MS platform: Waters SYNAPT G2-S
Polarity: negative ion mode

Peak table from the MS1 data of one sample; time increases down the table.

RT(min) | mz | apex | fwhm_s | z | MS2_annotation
0.76 | 260.873 | 6.4e3 | 17 | - |
0.76 | 300.039 | 5.9e3 | 12 | - |
0.76 | 101.024 | 2.6e3 | 12 | - |
0.85 | 191.020 | 9.7e5 | 17 | 1 | Citric acid, C6H8O7 [M-H]-
0.85 | 111.009 | 5.2e5 | 13 | 1 |
0.85 | 167.021 | 2.0e5 | 13 | - | C5H3N4O3-
0.85 | 173.009 | 6.2e4 | 13 | 1 |
0.85 | 129.019 | 5.4e4 | 17 | 1 |
0.85 | 254.981 | 2.2e4 | 17 | 1 | C6H7O9S-
0.85 | 261.026 | 1.8e4 | 24 | - |
0.85 | 367.031 | 8.0e3 | 13 | - |
0.85 | 175.025 | 7.9e3 | 17 | - |
0.85 | 147.030 | 7.4e3 | 17 | - |
0.85 | 130.999 | 7.1e3 | 20 | - |
0.85 | 154.999 | 5.5e3 | 13 | - |
0.85 | 216.033 | 5.2e3 | 17 | - |
0.85 | 119.035 | 1.9e3 | 17 | - |
0.91 | 216.910 | 4.6e4 | 20 | - |
0.91 | 336.860 | 9.7e3 | 17 | - |
0.91 | 218.906 | 4.1e3 | 17 | - |
0.91 | 194.927 | 3.9e3 | 17 | - |
0.91 | 194.960 | 3.3e3 | 12 | - |
0.91 | 243.062 | 3.1e3 | 17 | - |
0.91 | 134.895 | 1.9e3 | 17 | - |
0.99 | 405.028 | 3.1e4 | 12 | 1 |
0.99 | 188.986 | 2.8e4 | 15 | 1 |
0.99 | 310.968 | 2.2e4 | 15 | - |
0.99 | 435.957 | 5.5e3 | 15 | - |
0.99 | 452.900 | 3.0e3 | 17 | - |
0.99 | 421.001 | 2.7e3 | 15 | - |
0.99 | 341.898 | 2.2e3 | 15 | - |
1.04 | 227.997 | 8.4e4 | 20 | 1 | C8H6NO5S-
1.04 | 332.951 | 1.3e4 | 17 | 1 |
1.04 | 427.009 | 8.8e3 | 17 | - |
1.04 | 442.004 | 4.9e3 | 17 | - |
1.04 | 148.040 | 4.8e3 | 20 | - |
1.04 | 442.982 | 3.9e3 | 17 | - |
1.04 | 348.924 | 3.9e3 | 17 | - |
1.04 | 347.946 | 3.7e3 | 17 | - |
1.04 | 363.880 | 2.1e3 | 17 | - |
1.10 | 128.035 | 4.2e3 | 15 | - |
1.10 | 387.017 | 3.7e3 | 15 | - |
1.10 | 249.007 | 2.5e3 | 20 | - |
1.10 | 167.035 | 2.1e3 | 15 | - |
1.10 | 220.976 | 2.1e3 | 24 | - |
1.18 | 222.992 | 2.6e4 | 16 | - |
1.18 | 285.061 | 1.5e4 | 16 | - |
1.18 | 189.040 | 1.0e4 | 13 | - |
1.18 | 218.997 | 8.5e3 | 16 | - | C7H7O6S-
1.18 | 204.981 | 7.0e3 | 16 | - |
1.18 | 302.051 | 5.7e3 | 16 | - |
1.18 | 365.135 | 4.9e3 | 16 | 1 |
1.18 | 240.051 | 4.8e3 | 20 | - |
1.18 | 342.044 | 3.7e3 | 16 | - |
1.24 | 260.023 | 1.2e5 | 16 | 1 | C9H10NO6S-
1.24 | 282.005 | 3.1e4 | 16 | 1 |
1.24 | 214.018 | 1.4e4 | 16 | - |
1.24 | 379.972 | 4.0e3 | 16 | - |
1.24 | 117.019 | 3.1e3 | 16 | - |
1.24 | 190.965 | 2.9e3 | 16 | - |
1.24 | 418.109 | 2.7e3 | 12 | - |
1.24 | 401.955 | 2.4e3 | 16 | - |
1.24 | 157.014 | 1.8e3 | 16 | - |
1.32 | 225.063 | 3.1e4 | 16 | 1 |
1.32 | 197.068 | 2.5e4 | 16 | 1 |
1.32 | 192.981 | 2.0e4 | 16 | - |
1.32 | 263.023 | 8.9e3 | 16 | - |
1.32 | 243.991 | 3.2e3 | 16 | - |
1.32 | 343.066 | 3.0e3 | 25 | - |
1.32 | 154.062 | 2.5e3 | 16 | - |
1.32 | 365.048 | 1.9e3 | 20 | - |
1.38 | 258.044 | 2.6e4 | 16 | 1 |
1.38 | 188.986 | 2.4e4 | 16 | 1 |
1.38 | 328.044 | 2.8e3 | 15 | - |
1.38 | 232.975 | 1.9e3 | 16 | - |
1.46 | 324.071 | 3.5e4 | 15 | 1 |
1.46 | 188.002 | 2.6e4 | 12 | - | C6H6NO4S-
1.46 | 232.027 | 1.6e4 | 15 | 1 | C8H10NO5S-
1.46 | 161.045 | 3.7e3 | 15 | - |
1.46 | 167.034 | 3.2e3 | 15 | - |
1.46 | 280.026 | 3.1e3 | 15 | - |
1.46 | 392.059 | 2.9e3 | 15 | - |
1.46 | 152.071 | 1.8e3 | 15 | - |
1.51 | 197.044 | 2.5e4 | 16 | - |
1.51 | 182.045 | 2.2e4 | 25 | - |
1.51 | 180.052 | 1.7e4 | 12 | 1 |
1.51 | 142.050 | 1.5e4 | 16 | - |
1.51 | 138.056 | 1.4e4 | 16 | - |
1.51 | 144.066 | 7.5e3 | 16 | - |
1.51 | 163.061 | 2.3e3 | 16 | - |
1.51 | 265.031 | 2.0e3 | 12 | - |
1.57 | 215.103 | 1.9e4 | 15 | 1 |
1.57 | 258.007 | 1.5e4 | 28 | - | C9H8NO6S-
1.57 | 230.048 | 1.1e4 | 15 | - |
1.57 | 319.065 | 1.0e4 | 15 | - |
1.57 | 173.092 | 2.7e3 | 25 | - |
1.65 | 181.036 | 8.1e4 | 13 | - |
1.65 | 383.118 | 2.7e4 | 12 | 1 |
1.65 | 138.031 | 6.0e3 | 23 | - |
1.65 | 187.108 | 4.0e3 | 17 | - |
1.65 | 164.071 | 2.1e3 | 20 | - |
1.65 | 213.087 | 2.1e3 | 25 | - |
1.65 | 405.100 | 1.9e3 | 25 | - |
1.71 | 218.996 | 2.2e4 | 29 | - | C7H7O6S-
1.71 | 315.071 | 2.9e3 | 17 | - |
1.71 | 353.144 | 2.5e3 | 25 | - |
1.71 | 299.033 | 1.9e3 | 21 | - |
1.79 | 161.986 | 9.3e4 | 17 | - |
1.79 | 156.996 | 8.5e4 | 17 | - |
1.79 | 165.041 | 4.5e4 | 20 | - |
1.79 | 264.054 | 1.9e4 | 17 | - |
1.79 | 197.045 | 1.6e4 | 17 | - |
1.79 | 197.067 | 1.3e4 | 12 | - |
1.79 | 270.108 | 1.1e4 | 17 | - |
1.79 | 359.053 | 3.1e3 | 32 | - |
1.85 | 220.975 | 6.1e3 | 20 | - |
1.85 | 245.114 | 5.7e3 | 16 | - |
1.85 | 329.085 | 5.4e3 | 40 | - |
1.85 | 249.061 | 4.2e3 | 29 | - |
1.85 | 164.035 | 3.7e3 | 17 | - |
1.85 | 241.976 | 3.5e3 | 13 | - |
1.85 | 355.088 | 3.5e3 | 25 | - |
1.85 | 173.081 | 3.5e3 | 37 | - |
1.85 | 147.066 | 3.0e3 | 52 | - |
1.85 | 301.056 | 2.6e3 | 25 | - |
1.85 | 229.119 | 2.2e3 | 62 | - |
1.85 | 202.072 | 2.1e3 | 13 | - |
1.93 | 195.052 | 4.1e5 | 12 | - | C7H7N4O3-
1.93 | 206.997 | 3.6e5 | 12 | - |
1.93 | 227.997 | 2.2e5 | 20 | 1 | C8H6NO5S-
1.93 | 216.981 | 6.7e4 | 12 | - | C7H5O6S-
1.93 | 278.070 | 6.7e4 | 12 | - |
1.93 | 303.072 | 6.4e4 | 12 | - |
1.93 | 148.040 | 2.3e4 | 16 | - |
1.93 | 393.103 | 2.3e4 | 12 | - |
1.93 | 357.082 | 2.1e4 | 20 | 1 |
1.93 | 137.024 | 1.9e4 | 16 | - |
1.93 | 279.099 | 1.9e4 | 16 | - |
1.93 | 274.002 | 1.8e4 | 20 | - |
1.93 | 365.017 | 1.0e4 | 17 | - |
1.93 | 232.976 | 9.9e3 | 16 | - |
1.93 | 328.067 | 8.4e3 | 20 | - |
1.93 | 354.082 | 5.9e3 | 32 | - |
1.93 | 368.098 | 5.5e3 | 16 | - |
1.93 | 131.035 | 4.9e3 | 29 | - |
1.93 | 545.059 | 2.8e3 | 17 | - |
1.93 | 161.045 | 2.8e3 | 29 | - |
1.93 | 264.091 | 2.2e3 | 20 | - |
1.93 | 335.044 | 2.0e3 | 20 | - |
1.99 | 246.992 | 2.2e5 | 17 | - | C8H7O7S-
1.99 | 324.072 | 2.2e5 | 12 | - | C14H14NO8-
1.99 | 233.012 | 5.3e4 | 20 | - | C8H9O6S-
1.99 | 162.056 | 4.4e4 | 17 | - |
1.99 | 167.035 | 3.1e4 | 17 | - |
1.99 | 343.066 | 2.5e4 | 12 | - |
1.99 | 147.032 | 1.2e4 | 20 | - |
1.99 | 123.045 | 1.1e4 | 12 | - |
1.99 | 193.035 | 9.3e3 | 25 | - |
1.99 | 145.062 | 5.4e3 | 20 | - |
1.99 | 385.114 | 3.6e3 | 12 | - |
1.99 | 246.008 | 3.6e3 | 16 | - |
1.99 | 401.108 | 3.5e3 | 29 | - |
1.99 | 415.087 | 2.9e3 | 12 | - |
1.99 | 365.048 | 2.7e3 | 29 | - |
1.99 | 371.083 | 2.4e3 | 20 | - |
2.05 | 375.129 | 3.1e5 | 16 | 1 | C16H23O10-
2.05 | 194.046 | 1.2e5 | 12 | - |
2.05 | 230.013 | 7.9e4 | 16 | - | C8H8NO5S-
2.05 | 230.997 | 6.5e4 | 16 | - |
2.05 | 204.981 | 6.5e4 | 12 | - |
2.05 | 150.056 | 4.5e4 | 16 | - |
2.05 | 363.165 | 3.0e4 | 16 | 1 |
2.05 | 284.125 | 2.3e4 | 16 | - |
2.05 | 258.992 | 1.9e4 | 20 | - |
2.05 | 227.104 | 1.5e4 | 12 | - |
2.05 | 267.097 | 1.4e4 | 20 | - |
2.05 | 417.175 | 1.1e4 | 20 | 1 |
2.05 | 399.092 | 9.4e3 | 20 | - |
2.05 | 125.024 | 9.4e3 | 12 | - |
2.05 | 341.087 | 9.0e3 | 20 | - |
2.05 | 151.040 | 8.2e3 | 16 | - |
2.05 | 162.022 | 4.8e3 | 29 | - |
2.05 | 292.085 | 2.6e3 | 25 | - |
2.05 | 395.155 | 2.2e3 | 32 | - |
2.05 | 393.139 | 2.2e3 | 37 | - |
2.05 | 187.061 | 2.1e3 | 17 | - |
2.05 | 431.154 | 1.9e3 | 29 | - |
2.05 | 429.104 | 1.8e3 | 20 | - |
2.13 | 188.986 | 1.3e6 | 20 | - | C6H5O5S-
2.13 | 109.030 | 1.7e5 | 17 | - |
2.13 | 303.018 | 7.1e4 | 29 | - |
2.13 | 305.033 | 4.1e4 | 17 | - |
2.13 | 144.046 | 1.9e4 | 20 | - |
2.13 | 285.145 | 1.4e4 | 12 | - |
2.13 | 137.061 | 1.3e4 | 17 | - |
2.13 | 321.119 | 1.3e4 | 29 | - |
2.13 | 258.044 | 1.0e4 | 16 | - |
2.13 | 157.051 | 5.7e3 | 20 | - |
2.13 | 379.161 | 5.2e3 | 25 | 1 |
2.13 | 401.144 | 5.1e3 | 37 | - |
2.13 | 211.061 | 5.1e3 | 13 | - |
2.13 | 387.128 | 4.0e3 | 12 | - |
2.13 | 343.103 | 3.1e3 | 37 | - |
2.13 | 423.150 | 3.0e3 | 17 | - |
2.13 | 143.071 | 2.8e3 | 17 | - |
2.13 | 108.022 | 2.6e3 | 29 | - |
2.13 | 135.045 | 2.6e3 | 37 | - |
2.13 | 447.186 | 2.5e3 | 25 | - |
2.13 | 229.017 | 2.4e3 | 20 | - |
2.19 | 261.007 | 2.7e5 | 20 | - |
2.19 | 193.051 | 3.9e4 | 20 | - |
2.19 | 247.028 | 3.6e4 | 32 | - |
2.19 | 359.134 | 2.5e4 | 34 | 1 |
2.19 | 181.051 | 2.4e4 | 20 | 1 |
2.19 | 199.098 | 1.2e4 | 17 | - |
2.19 | 169.087 | 1.2e4 | 25 | - |
2.19 | 293.124 | 9.1e3 | 13 | - |
2.19 | 213.077 | 7.1e3 | 22 | - |
2.19 | 304.086 | 6.4e3 | 17 | - |
2.19 | 215.092 | 6.3e3 | 17 | - |
2.19 | 445.207 | 5.2e3 | 46 | 1 |
2.19 | 399.128 | 4.6e3 | 20 | - |
2.19 | 347.117 | 3.7e3 | 12 | - |
2.19 | 303.144 | 3.7e3 | 17 | - |
2.19 | 415.124 | 3.2e3 | 25 | - |
2.19 | 405.175 | 3.1e3 | 42 | - |
2.19 | 149.061 | 3.0e3 | 25 | - |
2.19 | 305.124 | 2.4e3 | 20 | - |
2.19 | 419.154 | 2.3e3 | 49 | - |
2.27 | 172.991 | 4.7e5 | 13 | - |
2.27 | 361.150 | 1.2e5 | 25 | 1 |
2.27 | 357.082 | 5.3e4 | 12 | - |
2.27 | 245.012 | 3.9e4 | 17 | - | C9H9O6S-
2.27 | 261.088 | 2.8e4 | 12 | - |
2.27 | 369.082 | 2.6e4 | 17 | - |
2.27 | 415.160 | 1.8e4 | 25 | 1 |
2.27 | 403.196 | 1.7e4 | 37 | - |
2.27 | 160.040 | 1.4e4 | 20 | - |
2.27 | 357.118 | 1.3e4 | 29 | 1 |
2.27 | 153.019 | 6.0e3 | 25 | - |
2.27 | 425.166 | 5.5e3 | 29 | - |
2.27 | 230.103 | 4.0e3 | 17 | - |
2.27 | 285.134 | 3.8e3 | 17 | - |
2.27 | 355.103 | 3.8e3 | 20 | - |
2.27 | 429.137 | 2.5e3 | 29 | - |
2.27 | 165.055 | 2.0e3 | 17 | - |
2.33 | 212.003 | 6.3e6 | 17 | - | C8H6NO4S-
2.33 | 275.023 | 1.2e5 | 17 | - |
2.33 | 132.045 | 6.8e4 | 20 | - |
2.33 | 203.002 | 2.5e4 | 22 | - |
2.33 | 371.097 | 1.4e4 | 25 | - |
2.33 | 242.997 | 1.3e4 | 29 | - |
2.33 | 377.144 | 1.0e4 | 41 | 1 |
2.33 | 195.066 | 3.3e3 | 20 | - |
2.33 | 332.117 | 2.0e3 | 24 | - |
2.41 | 178.051 | 2.5e6 | 12 | 1 | C9H8NO3-
2.41 | 263.103 | 1.2e6 | 12 | - | Phenylacetylglutamine, C13H16N2O4 [M-H]-
2.41 | 145.062 | 2.9e5 | 12 | - |
2.41 | 326.087 | 6.7e4 | 24 | - |
2.41 | 175.025 | 3.2e4 | 58 | 1 |
2.41 | 113.024 | 2.8e4 | 24 | 1 |
2.41 | 162.056 | 2.2e4 | 24 | - |
2.41 | 322.093 | 1.6e4 | 29 | - |
2.41 | 361.113 | 1.1e4 | 16 | - |
2.41 | 233.012 | 7.5e3 | 16 | - |
2.41 | 128.035 | 6.7e3 | 16 | - |
2.41 | 217.108 | 5.3e3 | 36 | - |
2.41 | 307.122 | 3.9e3 | 25 | - |
2.41 | 306.101 | 3.3e3 | 29 | - |
2.41 | 383.096 | 2.4e3 | 29 | - |
2.41 | 241.107 | 1.8e3 | 34 | - |
2.47 | 287.022 | 4.1e5 | 25 | - |
2.47 | 241.119 | 1.5e5 | 17 | - |
2.47 | 373.113 | 6.0e4 | 12 | 1 |
2.47 | 401.180 | 2.5e4 | 17 | 1 |
2.47 | 242.012 | 2.3e4 | 20 | - |
2.47 | 399.165 | 1.5e4 | 17 | 1 |
2.47 | 395.094 | 1.2e4 | 25 | - |
2.47 | 371.134 | 1.1e4 | 20 | - |
2.47 | 335.134 | 1.1e4 | 20 | - |
2.47 | 197.082 | 7.5e3 | 20 | - |
2.47 | 403.160 | 6.1e3 | 57 | 1 |
2.47 | 443.191 | 4.8e3 | 37 | 1 |
2.47 | 419.190 | 4.6e3 | 17 | - |
2.47 | 333.154 | 3.1e3 | 24 | - |
2.47 | 443.158 | 3.1e3 | 24 | - |
2.47 | 431.190 | 2.7e3 | 32 | - |
2.47 | 153.092 | 2.5e3 | 25 | - |
2.47 | 393.080 | 2.4e3 | 44 | - |
2.53 | 230.012 | 5.4e5 | 24 | - | C8H8NO5S-
2.53 | 259.118 | 7.8e3 | 15 | - |
2.53 | 305.105 | 4.0e3 | 24 | - |
2.53 | 206.082 | 3.7e3 | 29 | - |
2.53 | 307.139 | 2.7e3 | 25 | - |
2.61 | 193.035 | 4.2e4 | 17 | - |
2.61 | 299.076 | 2.0e4 | 25 | - |
2.61 | 368.080 | 1.4e4 | 20 | - |
2.61 | 215.092 | 8.6e3 | 17 | - |
2.61 | 468.186 | 6.4e3 | 29 | - |
2.61 | 455.153 | 6.2e3 | 17 | - |
2.61 | 131.036 | 3.2e3 | 17 | - |
2.61 | 228.088 | 2.3e3 | 46 | - |
2.61 | 319.139 | 1.9e3 | 34 | - |
2.67 | 245.048 | 2.0e5 | 24 | - | C10H13O5S-
2.67 | 201.113 | 5.3e4 | 25 | - | C10H17O4-
2.67 | 341.123 | 3.7e4 | 20 | 1 |
2.67 | 343.139 | 1.7e4 | 13 | 1 |
2.67 | 130.087 | 9.7e3 | 24 | - |
2.67 | 415.159 | 7.7e3 | 20 | - |
2.67 | 447.222 | 7.2e3 | 29 | 1 |
2.67 | 199.097 | 5.5e3 | 29 | - |
2.67 | 347.133 | 5.2e3 | 32 | 1 |
2.67 | 416.165 | 3.7e3 | 13 | - |
2.67 | 225.113 | 2.9e3 | 17 | - |
2.67 | 229.144 | 2.0e3 | 25 | - |
2.67 | 429.175 | 2.0e3 | 37 | - |
2.67 | 618.213 | 2.0e3 | 20 | - |
2.75 | 203.002 | 6.0e5 | 17 | - | C7H7O5S-
2.75 | 350.087 | 9.3e4 | 17 | 1 |
2.75 | 373.114 | 6.0e4 | 17 | - |
2.75 | 345.154 | 2.9e4 | 12 | - |
2.75 | 157.087 | 8.7e3 | 24 | - |
2.75 | 333.119 | 7.9e3 | 25 | - |
2.75 | 239.090 | 7.5e3 | 20 | - |
2.75 | 151.040 | 4.3e3 | 20 | - |
2.75 | 349.149 | 4.0e3 | 33 | - |
2.75 | 421.169 | 3.2e3 | 25 | - |
2.75 | 363.128 | 2.5e3 | 20 | - |
2.81 | 187.097 | 1.2e5 | 17 | - |
2.81 | 616.213 | 5.2e3 | 12 | - |
2.89 | 187.008 | 6.7e6 | 15 | - | C7H7O4S-
2.89 | 107.050 | 6.6e5 | 17 | - |
2.89 | 173.082 | 8.3e3 | 20 | - |
2.89 | 637.192 | 2.2e3 | 12 | - |
2.89 | 351.069 | 1.8e3 | 24 | - |
2.95 | 217.017 | 9.0e3 | 12 | - |
2.95 | 195.066 | 7.8e3 | 12 | - |
2.95 | 405.047 | 5.9e3 | 12 | - |
2.95 | 397.149 | 4.1e3 | 29 | 1 |
3.00 | 373.113 | 2.1e4 | 12 | - |
3.00 | 359.134 | 1.2e4 | 28 | 1 |
3.00 | 395.095 | 9.5e3 | 28 | - |
3.00 | 489.138 | 3.7e3 | 20 | - |
3.00 | 557.059 | 3.7e3 | 12 | - |
3.00 | 227.129 | 3.6e3 | 12 | - |
3.08 | 375.128 | 7.1e4 | 17 | 1 |
3.08 | 401.142 | 2.3e4 | 17 | 1 |
3.08 | 368.079 | 1.9e4 | 33 | - |
3.08 | 397.110 | 1.8e4 | 17 | - |
3.08 | 145.062 | 9.5e3 | 17 | - |
3.08 | 447.222 | 8.1e3 | 17 | - |
3.08 | 199.097 | 6.1e3 | 17 | - |
3.08 | 403.195 | 5.4e3 | 17 | - |
3.08 | 165.056 | 4.3e3 | 13 | - |
3.08 | 171.102 | 3.9e3 | 24 | - |
3.08 | 221.080 | 3.5e3 | 13 | - |
3.08 | 415.159 | 3.0e3 | 17 | - |
3.08 | 331.121 | 2.7e3 | 17 | - |
3.08 | 287.149 | 2.4e3 | 25 | - |
3.08 | 335.134 | 2.1e3 | 24 | - |
3.14 | 185.082 | 1.5e5 | 17 | - | C9H13O4-
3.14 | 401.180 | 6.5e4 | 17 | 1 |
3.14 | 207.063 | 6.2e4 | 17 | - |
3.14 | 427.196 | 5.0e4 | 17 | 1 |
3.14 | 403.159 | 7.3e3 | 28 | 1 |
3.14 | 469.168 | 4.2e3 | 17 | - |
3.14 | 431.226 | 3.5e3 | 17 | 1 |
3.14 | 263.103 | 3.4e3 | 32 | 1 |
3.14 | 495.183 | 2.9e3 | 17 | 1 |
3.14 | 333.137 | 2.5e3 | 33 | - |
3.22 | 372.111 | 3.7e4 | 12 | - |
3.22 | 267.134 | 1.2e4 | 17 | 1 |
3.22 | 429.211 | 9.2e3 | 37 | 1 |
3.22 | 206.082 | 8.6e3 | 17 | - |
3.22 | 212.002 | 8.1e3 | 17 | 1 |
3.22 | 239.090 | 6.8e3 | 17 | - |
3.22 | 303.054 | 5.7e3 | 21 | - |
3.22 | 478.171 | 5.6e3 | 28 | - |
3.22 | 243.123 | 5.5e3 | 24 | - |
3.22 | 381.116 | 5.0e3 | 17 | - |
3.22 | 357.118 | 3.6e3 | 17 | - |
3.22 | 445.171 | 3.0e3 | 25 | 1 |
3.22 | 178.051 | 2.3e3 | 45 | 1 |
3.22 | 405.119 | 2.1e3 | 21 | - |
3.28 | 192.067 | 1.9e4 | 20 | - |
3.28 | 229.017 | 1.8e4 | 13 | - |
3.28 | 341.122 | 7.9e3 | 17 | - |
3.28 | 264.087 | 7.2e3 | 17 | - |
3.28 | 233.042 | 4.8e3 | 20 | - |
3.28 | 321.154 | 4.1e3 | 17 | - |
3.28 | 429.136 | 3.6e3 | 17 | - |
3.28 | 195.066 | 3.0e3 | 17 | - |
3.28 | 185.118 | 2.6e3 | 20 | - |
3.36 | 439.159 | 4.4e4 | 12 | 1 |
3.36 | 236.092 | 2.2e4 | 28 | - |
3.36 | 363.165 | 1.1e4 | 20 | 1 |
3.36 | 441.174 | 7.2e3 | 15 | - |
3.36 | 507.146 | 3.2e3 | 15 | - |
3.36 | 285.133 | 2.9e3 | 28 | - |
3.36 | 147.044 | 2.1e3 | 32 | - |
